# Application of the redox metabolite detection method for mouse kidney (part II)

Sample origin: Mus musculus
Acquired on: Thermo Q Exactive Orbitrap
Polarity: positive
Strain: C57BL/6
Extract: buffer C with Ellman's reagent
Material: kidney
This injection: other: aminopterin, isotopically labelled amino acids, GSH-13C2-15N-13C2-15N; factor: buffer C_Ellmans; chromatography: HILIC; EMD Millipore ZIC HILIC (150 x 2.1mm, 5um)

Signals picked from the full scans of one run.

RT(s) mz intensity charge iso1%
451 192.108 2.1e6 - -
451 136.076 1.7e6 1 11
453 189.123 6.3e6 1 9
457 143.081 1.1e7 - -
457 146.081 2.6e6 - -
459 162.112 1.4e7 - -
459 269.149 1.3e6 1 12
459 275.160 1.2e6 1 14
460 219.134 2.4e6 1 9
463 143.082 1.3e7 1 7
463 146.081 3.1e6 - -
463 255.134 2.0e6 1 13
465 162.112 2.2e8 1 8
466 376.027 2.2e7 1 13
466 161.092 3.7e6 - -
466 147.022 2.2e6 - -
466 279.101 2.2e6 1 11
466 146.118 1.3e6 - -
466 229.154 9.9e5 - -
468 162.166 1.1e6 - -
472 371.113 6.7e6 1 17
472 304.139 6.2e6 1 17
472 290.159 5.6e6 1 15
472 162.124 1.9e6 - -
474 398.009 6.7e6 1 13
474 162.118 6.1e6 - -
474 248.124 1.2e6 - -
474 162.098 1.2e6 - -
477 162.112 1.2e9 1 7
478 160.133 1.3e8 - -
478 163.110 4.3e6 - -
478 413.983 1.0e6 - -
479 162.058 2.2e6 - -
479 694.025 1.6e6 1 29
481 74.096 4.8e6 - -
481 162.056 1.8e6 - -
481 162.166 1.4e6 - -
481 259.129 9.9e5 - -
482 146.118 2.2e7 1 7
482 385.129 2.0e7 1 15
482 161.137 1.2e7 - -
482 198.089 1.5e6 - -
482 658.986 1.2e6 1 27
482 160.128 1.1e6 - -
482 246.145 1.0e6 - -
482 160.126 1.0e6 - -
484 319.005 1.1e8 1 11
484 175.108 2.3e7 1 9
484 166.053 4.2e6 - -
484 370.172 1.0e6 - -
485 637.004 7.6e6 1 27
485 129.066 2.3e6 - -
487 146.118 1.7e7 1 9
487 340.987 4.6e6 1 14
487 247.129 4.3e6 1 11
488 300.994 2.7e6 1 12
488 356.961 1.3e6 - -
490 247.058 3.4e6 1 7
490 343.161 2.3e6 1 14
490 261.144 1.7e6 1 12
490 269.039 1.1e6 - -
491 259.092 4.6e6 1 11
491 212.095 4.5e6 - -
491 365.174 1.5e6 1 20
494 314.182 3.5e6 1 13
494 192.050 3.3e6 1 7
494 104.071 2.7e6 - -
496 574.095 6.0e6 1 20
496 162.076 1.3e6 - -
497 276.144 1.1e7 1 13
497 374.138 1.0e6 1 17
501 118.086 9.2e6 1 6
504 205.068 9.5e6 1 7
504 262.128 3.4e6 1 12
506 137.046 1.3e6 - -
509 406.132 1.0e6 1 16
510 241.129 2.5e7 1 11
510 248.113 2.3e6 1 10
512 200.103 4.0e6 1 9
512 176.128 1.1e6 1 9
513 214.032 1.3e6 1 7
516 174.087 1.4e6 1 8
516 123.989 1.0e6 - -
518 162.112 1.0e7 - -
518 286.139 5.5e6 1 14
518 205.118 4.8e6 1 8
518 141.999 3.4e6 - -
518 232.043 1.7e6 1 6
518 187.108 1.3e6 1 8
518 219.097 1.0e6 1 10
519 203.053 1.0e7 - -
519 191.103 5.4e6 1 8
519 383.116 3.1e6 1 16
521 110.071 1.6e6 1 10
522 441.163 5.9e7 1 20
522 351.158 2.4e6 1 14
522 391.102 1.5e6 1 15
522 307.026 1.5e6 - -
522 217.068 1.1e6 - -
524 120.066 1.4e7 1 5
524 355.068 2.6e6 1 13
524 90.055 2.3e6 - -
524 198.097 2.2e6 1 7
524 102.055 1.2e6 - -
525 156.077 7.2e7 1 7
525 165.088 5.3e6 - -
525 388.173 1.1e6 - -
527 74.096 5.7e6 - -
527 666.132 3.1e6 1 26
527 110.071 2.1e6 1 8
530 132.066 7.5e6 1 7
531 280.092 1.4e7 1 9
531 336.087 3.2e6 1 13
531 306.154 2.8e6 1 17
531 296.066 1.2e6 - -
533 90.055 2.5e7 - -
533 132.071 5.1e6 - -
533 132.072 4.7e6 - -
533 263.146 3.3e6 - -
533 362.083 2.8e6 - -
533 125.000 2.8e6 - -
533 132.083 1.6e6 - -
533 446.159 1.5e6 - -
533 132.035 1.1e6 - -
533 344.147 1.0e6 - -
534 487.199 1.3e6 - -
535 132.077 7.0e8 1 0
535 133.080 2.9e7 1 2
535 515.213 1.2e7 1 17
535 133.074 6.9e6 - -
535 262.102 1.9e6 - -
535 258.140 1.6e6 - -
537 114.066 3.6e6 - -
537 284.106 3.1e6 - -
537 91.058 1.0e6 - -
538 389.179 1.6e7 1 13
538 125.000 4.9e6 - -
538 442.128 4.0e6 - -
538 129.066 2.0e6 - -
540 104.107 6.9e6 - -
540 441.131 1.1e6 - -
540 822.434 1.1e6 - -
541 258.110 2.4e9 1 9
541 259.107 7.0e6 - -
541 247.129 4.3e6 1 13
541 132.073 3.7e6 - -
541 98.984 1.5e6 - -
541 86.096 1.4e6 - -
541 215.070 1.2e6 - -
543 184.073 3.0e6 - -
543 71.073 1.3e6 - -
544 605.174 3.4e6 1 26
544 257.996 2.8e6 - -
544 370.052 1.2e6 - -
546 230.096 1.5e7 1 10
546 177.039 1.4e7 1 8
546 129.066 2.9e6 - -
546 695.133 2.8e6 - -
546 598.100 2.0e6 - -
546 304.150 1.6e6 - -
546 258.079 1.6e6 - -
546 723.115 1.6e6 - -
546 361.057 1.0e6 - -
547 348.070 2.1e8 1 11
548 136.062 3.9e6 - -
548 143.048 3.6e6 - -
548 258.224 1.7e6 - -
548 126.027 1.3e6 - -
548 129.018 1.1e6 - -
548 108.011 1.0e6 - -
550 141.018 2.7e6 - -
550 127.021 1.8e6 - -
551 126.022 1.8e8 1 2
551 376.051 2.3e6 - -
551 148.004 2.3e6 - -
551 194.066 2.0e6 - -
551 253.032 1.9e6 - -
551 626.081 1.5e6 - -
553 251.036 2.0e7 - -
553 162.112 4.4e6 - -
553 110.027 3.7e6 - -
553 501.066 3.3e6 - -
553 170.058 3.1e6 - -
553 229.118 2.5e6 - -
554 123.055 4.7e6 - -
554 84.044 3.9e6 1 9
554 73.789 1.7e6 - -
554 73.789 1.3e6 - -
554 345.078 1.2e6 - -
556 147.076 2.1e8 1 6
556 101.071 1.2e6 - -
557 130.050 1.0e8 1 5
557 664.117 6.2e7 1 26
557 148.073 1.8e6 - -
557 789.131 1.7e6 1 34
557 914.147 1.0e6 - -
559 73.790 2.1e6 - -
559 147.070 1.3e6 - -
559 147.081 1.0e6 - -
560 332.561 3.7e7 2 25
560 148.060 5.7e6 - -
560 146.092 2.7e6 - -
560 174.040 1.1e6 - -
562 123.055 7.6e6 1 7
562 337.079 2.8e6 1 12
562 542.069 1.8e6 - -
562 190.071 1.1e6 1 9
562 277.139 9.9e5 - -
563 74.096 5.5e6 - -
563 133.061 2.5e6 - -
563 189.123 2.3e6 1 9
563 261.144 1.6e6 1 14
564 190.119 5.0e6 1 9
566 333.086 3.5e7 1 11
566 233.113 4.9e6 1 11
566 230.113 1.1e6 - -
567 360.141 1.9e6 1 13
569 263.123 1.6e6 - -
570 90.055 4.1e6 1 4
570 269.113 1.2e6 1 13
570 76.039 1.1e6 - -
572 219.097 3.7e6 1 9
573 355.068 4.6e6 1 10
573 345.127 1.2e6 1 18
575 102.055 3.3e6 - -
575 84.044 3.2e6 - -
576 323.145 3.4e6 1 13
576 148.056 3.0e6 - -
576 104.071 2.6e6 - -
576 298.176 2.0e6 1 13
576 175.071 1.4e6 - -
578 227.114 1.4e7 1 9
578 170.042 1.5e6 - -
581 148.060 2.9e8 1 6
581 76.039 6.9e6 1 3
581 212.095 5.9e6 1 9
581 84.044 4.9e6 1 6
581 332.145 3.5e6 1 17
581 238.045 3.4e6 - -
581 106.050 2.1e6 - -
582 102.055 4.1e6 1 5
582 309.129 3.1e6 1 13
582 134.045 3.0e6 - -
582 149.057 1.1e6 - -
584 118.061 7.7e7 1 3
584 431.119 2.4e6 1 12
584 425.044 2.0e6 - -
584 148.054 1.9e6 - -
584 119.058 1.0e6 - -
587 216.063 4.2e7 1 6
587 720.125 1.3e6 - -
588 198.053 2.2e6 1 7
589 399.144 2.4e7 1 16
589 399.130 7.6e6 1 7
589 301.127 5.3e6 1 7
589 74.096 4.8e6 - -
589 306.075 9.9e5 - -
591 505.069 5.3e7 1 21
591 560.079 7.4e6 1 16
591 173.021 5.9e6 - -
591 126.022 1.9e6 - -
591 298.097 1.2e6 1 14
592 184.073 7.6e8 1 5
592 367.139 2.4e7 1 9
592 688.136 3.5e6 1 25
592 206.055 3.2e6 - -
592 185.071 2.5e6 - -
592 116.034 2.4e6 - -
592 98.984 2.1e6 - -
592 125.000 1.7e6 - -
592 527.052 1.6e6 - -
592 965.101 1.5e6 1 40
594 134.045 2.8e7 1 6
594 262.050 1.6e7 1 4
594 448.048 5.4e6 1 19
594 162.076 2.9e6 1 6
594 88.039 2.6e6 - -
594 389.239 1.3e6 - -
594 259.140 1.2e6 - -
595 184.084 3.1e6 - -
597 173.021 1.3e7 1 3
597 306.058 2.6e6 1 8
597 98.984 1.8e6 - -
597 378.069 1.3e6 - -
598 176.103 5.6e6 1 7
598 159.076 2.4e6 1 8
598 333.140 1.6e6 1 17
598 139.123 1.1e6 - -
600 428.037 1.4e7 1 11
600 195.003 1.3e6 - -
600 218.150 9.9e5 - -
602 74.096 5.9e6 - -
604 178.071 3.2e6 1 7
604 335.064 3.0e6 1 13
606 325.043 6.1e6 1 10
606 337.079 1.2e6 1 12
608 276.119 4.9e7 1 11
608 608.089 5.8e6 1 23
608 300.084 2.9e6 1 10
608 245.113 1.7e6 1 10
608 315.058 1.5e6 1 9
610 205.082 3.7e7 1 7
610 489.115 1.3e7 1 16
610 204.087 1.8e6 - -
610 270.100 1.4e6 - -
610 245.061 1.0e6 - -
613 272.160 2.3e6 1 12
613 176.067 2.2e6 1 6
613 144.982 1.1e6 - -
615 166.071 4.6e6 1 6
615 319.125 2.1e6 1 15
615 353.112 1.6e6 1 12
617 462.129 1.6e7 1 16
617 255.064 1.6e6 1 8
617 341.107 1.4e6 1 15
619 244.093 1.8e6 1 8
619 262.103 1.7e6 1 11
619 484.111 1.2e6 1 19
621 261.144 3.0e6 1 10
623 349.054 1.2e7 1 11
623 241.031 3.3e6 1 6
623 137.046 2.2e6 1 5
623 371.036 1.8e6 1 10
623 285.156 1.4e6 1 11
623 283.140 1.1e6 1 11
623 233.149 1.1e6 1 9
626 235.092 2.4e6 1 10
626 234.108 1.8e6 1 10
626 277.139 1.7e6 1 13
626 431.166 1.3e6 1 21
626 289.150 1.1e6 1 12
628 490.074 1.6e6 1 15
630 284.080 1.7e6 1 18
634 142.026 1.8e7 1 2
634 262.140 6.8e6 1 10
634 283.045 6.1e6 1 5
634 164.008 1.9e6 - -
634 305.027 1.8e6 1 4
634 424.065 1.7e6 1 7
634 273.119 1.4e6 1 10
636 324.059 1.9e6 1 9
641 338.076 5.9e6 1 8
641 314.075 3.3e6 1 8
641 335.135 1.4e6 1 17
645 631.150 1.3e6 1 22
647 276.155 2.3e6 1 11
647 268.102 1.4e6 1 11
647 223.075 1.1e6 1 10
649 290.134 1.4e7 1 12
649 104.107 1.0e7 - -
649 219.134 3.9e6 1 9
649 247.140 2.0e6 1 9
649 274.176 1.2e6 1 12
649 260.160 1.2e6 1 11
652 258.110 2.5e7 1 8
652 319.197 1.7e6 1 14
652 198.097 1.3e6 1 7
652 300.075 1.0e6 1 9
654 231.011 4.1e6 1 7
654 447.068 4.1e6 1 13
654 203.053 4.1e6 1 5
654 305.145 3.6e6 1 13
654 383.116 2.6e6 1 13
654 257.089 2.1e6 1 11
654 132.077 2.0e6 - -
656 389.132 6.6e6 1 14
656 285.121 3.1e6 1 9
656 289.187 2.7e6 1 14
656 275.160 2.0e6 1 13
656 508.004 1.3e6 1 11
658 291.155 3.0e6 1 13
660 405.010 3.8e6 1 11
660 584.089 2.1e6 1 20
662 319.161 2.6e6 1 15
662 253.118 2.3e6 1 11
665 276.119 1.6e6 - -
667 104.103 1.0e6 - -
669 358.113 2.6e7 1 17
669 364.065 2.3e7 1 10
669 380.095 5.9e6 1 15
669 386.047 2.4e6 1 11
669 405.162 2.4e6 1 17
669 396.069 1.4e6 1 18
669 152.056 1.1e6 - -
671 291.130 3.6e6 1 8
671 334.124 3.3e6 1 13
673 372.545 1.8e6 - -
673 104.103 1.4e6 - -
673 277.150 1.1e6 - -
674 744.083 6.7e6 1 21
675 104.107 2.4e8 - -
678 123.055 3.5e6 1 7
678 187.000 1.4e6 - -
680 277.103 6.7e7 1 10
680 105.110 1.4e7 1 2
680 427.095 9.7e6 1 14
680 205.118 2.1e6 1 9
680 449.077 1.2e6 1 14
682 299.085 1.7e6 1 12
682 104.111 1.6e6 - -
